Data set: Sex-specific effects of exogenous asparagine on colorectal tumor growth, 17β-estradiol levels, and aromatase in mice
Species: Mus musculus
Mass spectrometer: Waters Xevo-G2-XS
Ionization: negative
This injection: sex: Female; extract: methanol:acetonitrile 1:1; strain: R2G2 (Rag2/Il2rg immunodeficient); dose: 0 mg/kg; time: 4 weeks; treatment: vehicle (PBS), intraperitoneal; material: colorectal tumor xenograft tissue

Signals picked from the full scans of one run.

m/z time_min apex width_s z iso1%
253.215 0.06 1.3e3 8 - -
723.473 0.08 1.4e3 3 - -
744.555 0.08 1.4e3 3 - -
279.229 0.08 2.1e3 5 1 27
738.506 0.10 9.5e2 3 - -
281.244 0.12 5.1e3 2 - -
265.143 0.12 4.8e3 4 - -
742.541 0.12 1.1e3 2 - -
288.108 0.14 9.6e2 3 - -
256.234 0.16 1.1e3 6 - -
265.143 0.17 4.9e3 7 - -
778.560 0.17 1.1e3 7 1 61
265.147 0.18 4.9e3 5 - -
723.473 0.18 1.2e3 6 - -
724.979 0.19 2.4e3 2 - -
284.267 0.20 1.0e3 3 - -
859.686 0.21 9.4e2 20 - -
281.247 0.24 5.4e3 10 - -
701.491 0.25 1.6e3 7 - -
648.630 0.25 9.9e2 3 - -
283.263 0.26 3.5e3 5 1 25
279.232 0.26 2.2e3 9 - -
288.108 0.27 9.6e2 2 - -
778.550 0.27 1.0e3 3 - -
714.492 0.28 1.7e3 10 - -
227.200 0.29 9.3e2 13 - -
282.251 0.30 1.2e3 5 - -
723.475 0.30 1.2e3 13 - -
694.629 0.30 1.1e3 18 - -
231.943 0.31 2.0e3 2 - -
283.263 0.32 3.5e3 8 - -
714.495 0.32 1.5e3 9 - -
742.532 0.32 1.4e3 18 1 55
281.244 0.33 4.9e3 4 - -
265.143 0.33 4.8e3 3 - -
726.997 0.33 2.2e3 15 - -
417.868 0.33 1.1e3 15 - -
279.229 0.33 2.1e3 6 - -
702.535 0.34 1.1e3 9 - -
144.963 0.34 1.1e3 3 - -
